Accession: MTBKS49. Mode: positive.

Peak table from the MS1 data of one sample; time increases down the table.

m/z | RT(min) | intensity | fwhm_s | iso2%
830.519 | 15.56 | 3.4e1 | 4 | -
656.417 | 15.56 | 3.4e1 | 5 | -
163.106 | 15.56 | 3.2e1 | 4 | -
631.390 | 15.57 | 8.4e1 | 8 | -
776.503 | 15.57 | 5.2e1 | 6 | -
519.363 | 15.57 | 4.8e1 | 5 | -
664.384 | 15.57 | 3.7e1 | 10 | -
267.151 | 15.57 | 3.6e1 | 6 | -
665.392 | 15.58 | 1.2e2 | 9 | -
632.393 | 15.58 | 1.1e2 | 8 | -
571.462 | 15.58 | 1.1e2 | 18 | -
291.187 | 15.58 | 8.2e1 | 7 | -
520.347 | 15.58 | 7.8e1 | 3 | -
221.150 | 15.58 | 7.5e1 | 5 | -
318.203 | 15.58 | 7.4e1 | 7 | -
951.541 | 15.58 | 6.0e1 | 5 | -
673.406 | 15.58 | 5.6e1 | 10 | -
333.200 | 15.58 | 5.6e1 | 4 | -
787.468 | 15.58 | 4.7e1 | 5 | -
188.958 | 15.58 | 3.9e1 | 13 | -
397.231 | 15.58 | 3.7e1 | 4 | -
857.432 | 15.58 | 3.4e1 | 4 | -
759.525 | 15.58 | 3.4e1 | 4 | -
101.006 | 15.58 | 3.1e1 | 23 | -
349.193 | 15.58 | 3.1e1 | 6 | -
643.248 | 15.58 | 3.1e1 | 6 | -
583.408 | 15.58 | 1.2e2 | 5 | -
381.233 | 15.58 | 1.2e2 | 9 | -
571.454 | 15.58 | 1.2e2 | 12 | -
784.556 | 15.58 | 1.1e2 | 5 | -
221.146 | 15.58 | 8.6e1 | 7 | -
672.413 | 15.58 | 7.8e1 | 30 | -
467.268 | 15.58 | 7.0e1 | 7 | -
742.486 | 15.58 | 6.1e1 | 7 | -
452.275 | 15.58 | 6.1e1 | 8 | -
315.186 | 15.58 | 6.0e1 | 8 | -
311.252 | 15.58 | 5.7e1 | 12 | -
681.397 | 15.58 | 4.3e1 | 3 | -
342.215 | 15.58 | 4.3e1 | 3 | -
289.171 | 15.58 | 4.1e1 | 5 | -
771.544 | 15.58 | 4.1e1 | 7 | -
251.158 | 15.58 | 4.1e1 | 6 | -
237.145 | 15.58 | 3.4e1 | 6 | -
369.236 | 15.58 | 3.3e1 | 7 | -
190.954 | 15.58 | 3.0e1 | 16 | -
817.491 | 15.59 | 1.1e2 | 9 | -
631.401 | 15.59 | 7.7e1 | 4 | -
382.241 | 15.59 | 6.3e1 | 8 | -
951.561 | 15.59 | 5.0e1 | 5 | -
469.271 | 15.59 | 4.2e1 | 5 | -
838.552 | 15.59 | 3.4e1 | 4 | -
182.119 | 15.59 | 3.4e1 | 7 | -
163.111 | 15.59 | 3.2e1 | 6 | -
170.093 | 15.59 | 3.1e1 | 9 | -
831.470 | 15.60 | 9.7e1 | 7 | -
667.404 | 15.60 | 6.5e1 | 6 | -
184.983 | 15.60 | 4.1e1 | 26 | -
582.396 | 15.60 | 3.3e1 | 7 | -
197.113 | 15.60 | 3.1e1 | 7 | -
847.488 | 15.61 | 4.7e1 | 4 | -
696.425 | 15.61 | 4.4e1 | 7 | -
338.332 | 15.61 | 4.2e1 | 15 | -
655.394 | 15.61 | 3.7e1 | 3 | -
661.400 | 15.61 | 3.6e1 | 7 | -
822.534 | 15.62 | 1.3e2 | 4 | -
639.274 | 15.62 | 1.1e2 | 4 | -
770.537 | 15.62 | 1.0e2 | 7 | -
335.251 | 15.62 | 8.0e1 | 18 | -
643.441 | 15.62 | 6.6e1 | 4 | -
663.370 | 15.62 | 6.1e1 | 7 | -
741.430 | 15.62 | 6.1e1 | 5 | -
625.423 | 15.62 | 5.9e1 | 8 | -
797.570 | 15.62 | 5.6e1 | 8 | -
736.466 | 15.62 | 5.3e1 | 15 | -
184.980 | 15.62 | 3.8e1 | 8 | -
505.376 | 15.62 | 3.5e1 | 5 | -
658.418 | 15.62 | 3.5e1 | 4 | -
229.138 | 15.63 | 4.3e1 | 21 | -
674.420 | 15.64 | 9.8e1 | 6 | -
583.418 | 15.64 | 9.0e1 | 7 | -
667.392 | 15.64 | 5.5e1 | 4 | -
658.410 | 15.64 | 4.8e1 | 11 | -
691.403 | 15.64 | 4.6e1 | 3 | -
606.274 | 15.64 | 4.2e1 | 5 | -
245.877 | 15.64 | 4.2e1 | 9 | -
785.480 | 15.64 | 1.2e2 | 5 | -
780.521 | 15.64 | 7.8e1 | 7 | -
707.423 | 15.64 | 6.1e1 | 7 | -
702.450 | 15.64 | 5.1e1 | 6 | -
836.532 | 15.64 | 4.4e1 | 4 | -
747.451 | 15.65 | 8.5e1 | 9 | -
717.262 | 15.65 | 6.4e1 | 4 | -
701.392 | 15.65 | 5.9e1 | 5 | -
640.284 | 15.65 | 5.5e1 | 6 | -
812.534 | 15.65 | 5.2e1 | 4 | -
715.199 | 15.65 | 3.8e1 | 5 | -
545.397 | 15.65 | 3.1e1 | 10 | -
714.456 | 15.66 | 1.0e2 | 4 | -
597.476 | 15.66 | 6.1e1 | 8 | -
503.360 | 15.66 | 4.5e1 | 6 | -
598.481 | 15.66 | 4.3e1 | 6 | -
842.540 | 15.66 | 3.9e1 | 4 | -
529.378 | 15.66 | 3.8e1 | 8 | -
531.391 | 15.66 | 3.7e1 | 4 | -
969.550 | 15.66 | 3.3e1 | 6 | -
686.428 | 15.66 | 3.3e1 | 5 | -
826.540 | 15.66 | 3.3e1 | 4 | -
819.462 | 15.67 | 1.1e2 | 6 | -
731.429 | 15.67 | 8.6e1 | 5 | -
657.274 | 15.67 | 4.5e1 | 7 | -
701.264 | 15.67 | 4.1e1 | 5 | -
734.442 | 15.67 | 4.0e1 | 6 | -
647.395 | 15.67 | 3.5e1 | 6 | -
694.404 | 15.67 | 3.5e1 | 7 | -
707.246 | 15.67 | 3.0e1 | 3 | -
719.276 | 15.68 | 5.0e1 | 6 | -
667.265 | 15.68 | 4.9e1 | 6 | -
686.254 | 15.68 | 4.6e1 | 5 | -
818.499 | 15.68 | 3.8e1 | 2 | -
733.258 | 15.68 | 3.5e1 | 6 | -
641.292 | 15.68 | 3.4e1 | 5 | -
691.261 | 15.69 | 6.7e1 | 7 | -
243.880 | 15.69 | 5.8e1 | 5 | -
745.469 | 15.69 | 3.7e1 | 4 | -
805.501 | 15.69 | 1.1e2 | 14 | -
885.454 | 15.69 | 4.7e1 | 5 | -
702.281 | 15.69 | 3.6e1 | 6 | -
727.420 | 15.70 | 8.3e1 | 9 | -
617.496 | 15.70 | 7.3e1 | 5 | -
817.500 | 15.70 | 7.2e1 | 5 | -
693.408 | 15.70 | 6.7e1 | 8 | -
715.187 | 15.70 | 4.8e1 | 17 | -
335.256 | 15.70 | 4.7e1 | 5 | -
337.263 | 15.70 | 4.3e1 | 10 | -
883.448 | 15.70 | 3.6e1 | 9 | -
667.400 | 15.70 | 3.5e1 | 5 | -
963.580 | 15.70 | 3.4e1 | 4 | -
821.489 | 15.71 | 5.6e1 | 3 | -
807.485 | 15.71 | 4.8e1 | 9 | -
813.538 | 15.71 | 3.8e1 | 4 | -
993.576 | 15.71 | 3.7e1 | 7 | -
672.273 | 15.72 | 6.9e1 | 4 | -
675.435 | 15.72 | 5.6e1 | 4 | -
489.341 | 15.72 | 4.1e1 | 8 | -
993.562 | 15.72 | 3.7e1 | 8 | -
692.408 | 15.72 | 3.4e1 | 4 | -
961.580 | 15.72 | 3.1e1 | 8 | -
767.446 | 15.73 | 5.3e1 | 5 | -
229.135 | 15.73 | 4.9e1 | 22 | -
316.198 | 15.73 | 3.9e1 | 8 | -
659.232 | 15.74 | 8.3e1 | 5 | -
282.270 | 15.74 | 6.2e1 | 13 | -
970.587 | 15.74 | 5.6e1 | 8 | -
673.267 | 15.74 | 4.9e1 | 10 | -
676.429 | 15.74 | 3.7e1 | 7 | -
636.253 | 15.75 | 1.1e2 | 5 | -
975.546 | 15.75 | 7.7e1 | 7 | -
733.439 | 15.75 | 7.1e1 | 5 | -
753.263 | 15.75 | 4.6e1 | 5 | -
748.468 | 15.75 | 4.3e1 | 3 | -
722.452 | 15.75 | 4.1e1 | 9 | -
656.274 | 15.75 | 3.8e1 | 9 | -
637.609 | 15.75 | 3.6e1 | 3 | -
971.613 | 15.75 | 3.4e1 | 4 | -
659.240 | 15.75 | 8.7e1 | 7 | -
769.523 | 15.75 | 8.6e1 | 10 | -
640.268 | 15.75 | 7.5e1 | 6 | -
732.445 | 15.75 | 3.7e1 | 6 | -
617.503 | 15.75 | 3.7e1 | 5 | -
975.556 | 15.76 | 7.2e1 | 8 | 50
715.463 | 15.76 | 5.6e1 | 15 | -
720.437 | 15.76 | 4.3e1 | 10 | -
654.263 | 15.76 | 4.0e1 | 8 | -
270.272 | 15.76 | 3.0e1 | 15 | -
786.480 | 15.77 | 1.2e2 | 5 | -
671.268 | 15.77 | 7.6e1 | 2 | -
675.424 | 15.77 | 4.6e1 | 5 | -
641.263 | 15.77 | 3.3e1 | 6 | -
806.509 | 15.78 | 5.9e1 | 7 | -
243.876 | 15.78 | 5.7e1 | 8 | -
294.251 | 15.78 | 3.2e1 | 5 | -
719.418 | 15.79 | 4.9e1 | 4 | -
578.265 | 15.80 | 9.0e1 | 6 | -
811.482 | 15.80 | 7.6e1 | 8 | -
577.273 | 15.80 | 1.3e2 | 4 | -
812.514 | 15.80 | 8.6e1 | 9 | -
838.530 | 15.80 | 7.2e1 | 5 | -
391.274 | 15.80 | 6.0e1 | 14 | -
606.285 | 15.80 | 4.5e1 | 4 | -
758.438 | 15.81 | 9.7e1 | 5 | -
674.427 | 15.81 | 9.7e1 | 13 | -
691.427 | 15.81 | 9.6e1 | 6 | -
730.482 | 15.81 | 9.1e1 | 3 | -
757.388 | 15.81 | 7.0e1 | 4 | -
613.464 | 15.81 | 6.3e1 | 6 | -
725.393 | 15.81 | 5.6e1 | 3 | -
609.435 | 15.82 | 1.2e2 | 6 | -
789.490 | 15.82 | 1.2e2 | 11 | -
852.567 | 15.82 | 1.1e2 | 5 | 22
797.424 | 15.82 | 9.1e1 | 4 | -
